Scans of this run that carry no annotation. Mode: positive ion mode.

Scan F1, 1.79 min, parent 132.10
55.9343 12
72.9359 7
90.0543 8
90.9036 100

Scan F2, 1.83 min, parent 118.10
55.0529 9
57.0572 7
58.0652 100
59.0730 22
72.0790 4
72.9384 6
76.9310 7

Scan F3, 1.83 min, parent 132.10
55.9330 15
71.9280 7
72.9352 31
90.0554 7
90.9021 100
113.9598 6

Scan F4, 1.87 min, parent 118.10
55.0536 9
55.9342 5
57.0563 4
58.0642 100
59.0723 34
71.9281 9
72.0823 10
72.9346 12
89.9396 8

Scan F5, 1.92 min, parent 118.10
55.0517 6
55.9347 10
58.0652 100
59.0721 28
71.9289 7
72.0822 13
72.9359 22
89.9426 5

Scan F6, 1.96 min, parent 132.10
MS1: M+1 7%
56.0490 27
57.0569 22
58.0647 8
69.0695 67
86.0960 100
132.1017 18

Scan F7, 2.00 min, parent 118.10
55.0529 11
55.9325 7
57.0565 5
58.0643 100
59.0715 30
72.0807 9
72.9355 18
76.9330 4

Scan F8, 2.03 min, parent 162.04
55.9335 38
56.9659 6
70.0628 14
72.9360 29
73.0276 100
85.0304 7
98.9684 22
99.9679 19
100.9328 15
143.9492 36

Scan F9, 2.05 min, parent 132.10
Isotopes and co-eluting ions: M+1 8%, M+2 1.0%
55.0543 6
56.0491 30
57.0570 27
58.0644 9
69.0696 73
86.0963 100
132.0999 12

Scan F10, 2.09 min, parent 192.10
192.1434 100

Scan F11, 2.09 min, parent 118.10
55.0519 6
55.9343 4
58.0652 100
59.0723 32
71.9310 8
72.0878 4
72.9375 11
89.9398 8

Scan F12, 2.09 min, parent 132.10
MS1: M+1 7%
55.0540 5
56.0494 32
57.0572 27
58.0647 10
69.0696 73
86.0962 100
132.1015 21

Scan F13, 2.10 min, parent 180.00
108.0818 100

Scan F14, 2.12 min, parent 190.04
72.9425 100

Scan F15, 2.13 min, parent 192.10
192.0515 75
192.1248 100

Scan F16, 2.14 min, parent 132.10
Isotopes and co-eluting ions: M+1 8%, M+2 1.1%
55.0538 5
56.0491 39
57.0571 32
58.0648 11
69.0696 78
86.0961 100
132.1010 21

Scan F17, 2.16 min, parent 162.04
55.9354 34
56.9654 9
60.0822 6
70.0661 21
71.9293 7
72.9381 40
73.0274 100
85.0264 26
89.9392 17
102.0924 6
103.0357 25
116.0490 4
116.0739 40

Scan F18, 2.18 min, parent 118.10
55.0555 6
55.9330 13
57.9328 8
58.0653 100
59.0715 31
59.9285 9
71.9278 5
72.9375 13
89.9418 7

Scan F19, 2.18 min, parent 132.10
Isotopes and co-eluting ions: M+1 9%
55.0533 5
56.0493 37
57.0571 33
58.0648 12
69.0697 80
86.0962 100
132.1018 28

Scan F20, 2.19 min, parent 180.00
134.9743 100

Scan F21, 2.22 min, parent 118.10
55.9340 6
58.0638 100
59.0729 22
71.9275 7
72.0802 11
72.9370 24
89.9404 11

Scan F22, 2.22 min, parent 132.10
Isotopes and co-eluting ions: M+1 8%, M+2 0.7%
55.0543 6
56.0495 17
57.0572 14
58.0653 5
69.0697 47
86.0962 100
132.1010 31

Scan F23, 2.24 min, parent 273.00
173.0037 100

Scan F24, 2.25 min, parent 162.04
57.9356 20
60.0797 9
72.9341 15
72.9422 8
73.0275 100
82.0111 24
103.0378 23
116.0678 18
116.0758 28
134.0712 8

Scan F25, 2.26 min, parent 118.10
55.0524 4
55.9331 7
58.0645 100
59.0727 17
71.9284 14
72.0813 7
72.9364 27
76.9405 8
89.9392 11

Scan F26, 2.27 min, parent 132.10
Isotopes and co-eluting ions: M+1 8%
55.0174 5
55.0542 5
56.0494 4
69.0697 22
86.0960 100
132.1015 36

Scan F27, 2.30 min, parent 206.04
85.0285 64
206.0398 100

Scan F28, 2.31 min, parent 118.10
55.9341 14
58.0644 100
59.0729 26
71.9278 16
72.0791 8
72.9367 29
76.9313 5
89.9365 5

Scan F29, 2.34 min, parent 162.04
55.9312 11
56.9686 8
57.9305 8
73.0280 100
78.0377 10
85.0259 10
98.9629 24
99.9726 15
102.0919 19
103.0407 9
116.0667 44
117.0603 20
132.0750 8
133.0550 17
144.0742 9

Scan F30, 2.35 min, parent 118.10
55.9352 7
57.9348 7
58.0644 100
59.0721 27
71.9292 7
72.9368 25

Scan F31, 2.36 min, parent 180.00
134.0632 100

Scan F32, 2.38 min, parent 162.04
55.9311 6
60.0816 7
70.0625 18
73.0274 100
80.0601 10
98.9676 8
102.0878 11
103.0435 12
106.0633 32
115.0540 14
116.0595 9
116.0728 39
117.0524 8
117.0603 34
118.0579 6
119.0683 65
130.0509 10
130.0646 23
132.0737 10
134.0664 7
136.0653 10
143.8929 7

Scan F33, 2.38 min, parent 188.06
129.8896 100

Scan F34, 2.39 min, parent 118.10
55.9363 9
58.0644 100
59.0720 27
71.9294 8
72.0820 4
72.9357 22
89.9409 7

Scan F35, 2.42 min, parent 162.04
60.0785 17
73.0267 100
77.0380 44
89.0376 14
103.0410 15
106.0661 41
107.0758 15
116.0560 13
116.0665 49
117.0581 67
118.0551 36
119.0672 18
130.0662 13
132.0768 49
133.0523 15
134.0616 22
134.0885 31
135.0545 24
135.0734 14
143.0634 21
144.0699 18
145.0750 54

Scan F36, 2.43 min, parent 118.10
55.9325 9
58.0654 100
59.0726 23
71.9295 6
72.9375 23

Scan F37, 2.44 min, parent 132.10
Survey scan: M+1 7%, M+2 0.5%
55.0170 5
55.0536 6
69.0693 8
86.0958 100
90.9029 5
132.1016 27

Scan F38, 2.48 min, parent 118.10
55.9341 8
58.0650 100
59.0729 33
71.9308 9
72.9370 27
89.9386 10

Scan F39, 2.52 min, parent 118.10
55.9330 15
58.0652 100
59.0721 15
71.9310 9
72.0826 8
72.9365 20
89.9422 9

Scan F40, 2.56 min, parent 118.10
55.9343 12
58.0651 100
59.0730 27
71.9298 12
72.0795 5
72.9355 29
89.9397 14

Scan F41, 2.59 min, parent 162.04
55.9365 13
57.9346 7
58.9416 5
60.0792 9
65.0400 4
70.0644 13
72.9340 9
73.0279 100
77.0408 5
79.0378 6
98.9587 11
115.0560 14
116.0489 15
116.0603 11
116.0720 31
117.0631 10
119.0661 8
126.8943 6
144.0474 6
144.0657 4
145.0734 6

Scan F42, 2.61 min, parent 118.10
55.9335 12
57.9347 16
58.0650 100
59.0727 27
71.9281 15
72.0800 5
72.9363 38
89.9368 7

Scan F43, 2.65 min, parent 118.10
55.0534 5
55.9344 14
57.9368 17
58.0651 100
59.0726 21
71.9298 10
72.0832 5
72.9366 45
89.9384 13

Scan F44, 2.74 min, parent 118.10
55.0516 5
55.9329 5
57.9342 6
58.0647 100
59.0723 24
71.9291 17
72.0814 7
72.9366 28
76.9338 5

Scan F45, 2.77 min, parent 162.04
51.0299 6
58.0643 21
58.0737 6
58.9949 21
70.0642 27
73.0276 100
77.0381 22
78.0446 14
79.0529 8
98.9619 20
99.0232 13
106.0658 14
116.0541 14
116.0736 46
117.0356 9
126.0253 7
126.9651 10
127.9715 7
134.0570 23
134.0638 33
144.0666 8
145.0341 24

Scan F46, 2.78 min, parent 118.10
55.9343 6
58.0649 100
59.0726 17
71.9272 5
72.0819 4
72.9368 13

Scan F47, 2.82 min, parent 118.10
55.0549 6
55.9329 6
58.0649 100
59.0719 26
71.9297 13
72.9371 20
89.9377 10

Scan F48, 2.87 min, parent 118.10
55.9332 15
57.8930 6
58.0642 100
59.0732 31
71.9283 15
72.0800 6
72.9356 36
76.9337 9
89.9395 14

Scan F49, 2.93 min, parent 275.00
72.0805 7
127.9500 5
134.9906 15
146.9860 5
150.9805 8
151.0178 10
157.9643 15
169.9723 31
175.0859 22
178.9808 6
185.9602 29
195.0077 46
203.0824 12
213.0241 6
233.9823 11
238.9936 6
239.0057 21
257.0133 100
258.0703 7

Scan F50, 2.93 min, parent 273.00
98.9712 77
164.8729 100

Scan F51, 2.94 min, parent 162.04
56.9637 7
57.9314 5
58.0637 5
58.9420 7
60.0796 5
70.0681 20
73.0277 100
82.0148 12
99.9720 4
102.0903 4
103.0355 7
116.0506 9
116.0723 39
134.0564 5
144.0418 5

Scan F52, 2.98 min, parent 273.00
61.0369 19
83.0234 7
86.0983 15
96.0793 12
110.0343 18
115.0730 6
123.0957 7
124.0930 9
142.0900 5
166.0970 8
167.0989 32
167.1137 10
169.0898 10
170.1000 8
190.9261 8
210.0613 11
212.1037 29
213.1058 100
230.1313 27
231.9875 9

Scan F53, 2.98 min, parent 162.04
57.9358 8
60.0794 5
70.0669 8
71.9316 7
73.0276 100
103.0431 13
105.0727 4
116.0683 29
144.0669 8

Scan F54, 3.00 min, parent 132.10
55.9341 22
71.9280 8
72.9356 19
73.9352 10
77.0377 6
78.0435 11
86.0949 20
90.9031 100
90.9380 6
103.0551 7
104.0587 16
113.9617 5

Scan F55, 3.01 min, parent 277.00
241.1119 100

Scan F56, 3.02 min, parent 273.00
61.0392 9
70.0769 8
98.0357 5
120.0771 6
125.0517 4
159.0246 15
166.0953 13
167.1022 23
170.1037 5
175.0099 5
212.1040 8
213.1055 100
230.1392 21

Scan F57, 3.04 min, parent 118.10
55.9348 7
56.0521 5
58.0653 100
59.0725 22
65.0409 14
71.9298 11
72.9363 18
89.0398 9
90.0427 8
91.0550 39

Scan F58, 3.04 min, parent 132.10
50.0134 5
51.0222 18
52.0261 12
55.9344 5
72.9351 6
77.0385 24
78.0416 53
86.0982 9
90.0566 5
90.9021 21
103.0528 17
104.0575 100

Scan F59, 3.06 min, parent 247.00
72.0855 36
84.0435 55
118.0847 42
125.0669 32
130.0518 16
181.0981 100
183.1003 38
184.0944 48
184.1141 19
198.0772 40
199.0883 15
201.0884 50
230.0955 75

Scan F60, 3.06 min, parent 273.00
159.0274 100
175.0099 15

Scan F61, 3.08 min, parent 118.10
55.9355 9
58.0655 100
59.0738 28
65.0389 4
71.9309 9
72.9365 22
89.0342 6
89.9405 10
91.0520 20

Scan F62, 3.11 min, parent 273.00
156.0822 7
159.0280 100
164.8701 7
165.0614 29
175.0093 66
246.1530 26

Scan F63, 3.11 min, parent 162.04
60.0779 6
70.0663 16
73.0290 100
82.0133 8
116.0629 9
116.0733 19

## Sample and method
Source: Mus musculus
Mass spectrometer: ABI Sciex 5600 TripleTOF
Material: serum
Genotype: wild type
Treatment: none (chow diet)
Sample: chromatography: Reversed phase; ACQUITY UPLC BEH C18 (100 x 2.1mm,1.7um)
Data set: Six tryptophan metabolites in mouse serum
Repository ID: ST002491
